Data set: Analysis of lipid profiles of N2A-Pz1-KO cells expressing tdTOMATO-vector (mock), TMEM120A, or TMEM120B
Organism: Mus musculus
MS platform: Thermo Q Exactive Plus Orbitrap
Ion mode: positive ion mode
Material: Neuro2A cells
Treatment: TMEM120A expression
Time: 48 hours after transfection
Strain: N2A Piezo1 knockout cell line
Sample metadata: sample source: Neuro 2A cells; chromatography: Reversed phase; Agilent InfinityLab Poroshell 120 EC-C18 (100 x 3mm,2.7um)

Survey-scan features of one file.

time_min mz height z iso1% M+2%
14.18 806.6257 4.0e5 - - -
14.18 328.3203 9.8e4 - - -
14.20 563.4640 2.8e5 - - -
14.20 801.6736 2.8e5 - - -
14.20 551.3056 1.6e5 - - -
14.20 884.2824 1.2e5 - - -
14.21 567.5535 5.9e5 - - -
14.21 846.6685 2.3e5 - - -
14.21 972.7326 1.7e5 - - -
14.21 516.4980 1.2e5 - - -
14.21 596.5239 1.2e5 - - -
14.21 808.6639 9.9e4 - - -
14.21 628.8022 7.8e4 - - -
14.21 847.6884 2.2e5 - - -
14.21 645.5848 1.8e5 - - -
14.21 724.5138 7.3e4 - - -
14.22 949.7277 2.9e5 - - -
14.22 379.2513 1.8e5 - - -
14.22 542.4561 1.3e5 - - -
14.22 894.6689 9.2e4 - - -
14.22 526.4307 8.9e4 - - -
14.22 564.4673 8.8e4 - - -
14.23 592.5655 5.6e5 1 47 -
14.23 777.6193 4.9e5 - - -
14.23 848.6273 1.9e5 - - -
14.23 687.4408 1.5e5 - - -
14.23 808.6037 1.4e5 - - -
14.23 1021.3482 1.4e5 - - -
14.23 625.9678 1.4e5 - - -
14.23 988.3192 9.1e4 - - -
14.24 749.5781 6.3e5 - - -
14.24 550.4903 3.7e5 - - -
14.24 658.5395 2.7e5 1 55 -
14.24 946.7170 2.4e5 - - -
14.24 696.6127 2.2e5 - - -
14.24 875.6915 2.1e5 - - -
14.24 763.3102 1.2e5 - - -
14.24 973.7357 1.1e5 - - -
14.24 749.2957 1.0e5 - - -
14.24 568.5010 8.0e4 - - -
14.25 823.6026 2.8e5 - - -
14.25 311.2574 2.6e5 - - -
14.25 461.3659 1.7e5 - - -
14.25 805.6397 1.5e5 - - -
14.25 819.5913 1.1e5 - - -
14.25 653.9987 9.7e4 - - -
14.25 687.5590 9.6e4 - - -
14.25 597.9358 9.3e4 - - -
14.25 897.6377 8.9e4 - - -
14.25 787.9126 8.2e4 - - -
14.26 758.2208 7.3e5 1 70 45
14.26 892.6619 4.8e5 1 56 -
14.26 589.4794 3.2e5 1 49 -
14.26 849.7400 1.5e5 - - -
14.26 453.3932 1.4e5 - - -
14.27 800.6702 7.6e5 - - -
14.27 948.7245 3.8e5 - - -
14.27 632.5241 1.4e5 - - -
14.27 612.5564 1.0e5 - - -
14.27 496.5273 8.3e4 - - -
14.27 549.4872 6.6e5 - - -
14.27 575.5020 1.4e5 - - -
14.27 326.2531 9.2e4 - - -
14.27 689.6429 9.2e4 - - -
14.28 822.6008 4.3e5 - - -
14.28 644.5817 3.3e5 - - -
14.28 756.5529 1.1e5 - - -
14.28 548.5031 1.0e5 - - -
14.29 918.6775 2.7e5 1 67 -
14.29 615.4951 1.9e5 1 63 -
14.29 1178.8312 1.8e5 - - -
14.29 889.3282 1.7e5 - - -
14.29 846.6002 1.2e5 - - -
14.29 1082.2629 1.1e5 - - -
14.29 819.5689 1.0e5 - - -
14.29 690.5779 9.9e4 - - -
14.29 564.9879 8.3e4 - - -
14.30 565.5659 6.4e5 1 45 -
14.30 804.6371 5.8e5 - - -
14.30 1077.3075 4.9e5 - - -
14.30 758.5941 2.7e5 - - -
14.30 574.4822 2.5e5 1 46 -
14.30 580.5656 1.5e5 - - -
14.30 710.5553 1.4e5 - - -
14.30 877.6608 7.6e4 - - -
14.31 707.5770 4.9e5 - - -
14.31 778.6482 3.5e5 - - -
14.31 567.4976 3.1e5 - - -
14.31 647.5642 1.7e5 - - -
14.31 593.5131 1.1e5 - - -
14.32 878.6833 3.0e5 1 53 -
14.32 718.5971 2.5e5 1 42 -
14.32 1177.8276 2.0e5 - - -
14.33 480.5131 1.7e5 - - -
14.33 720.6135 1.1e5 - - -
14.33 779.6079 1.1e5 - - -
14.33 744.6346 8.8e4 - - -
14.34 851.6913 5.8e5 - - -
14.34 688.5711 5.5e5 1 50 -
14.34 698.2540 2.5e5 1 64 -
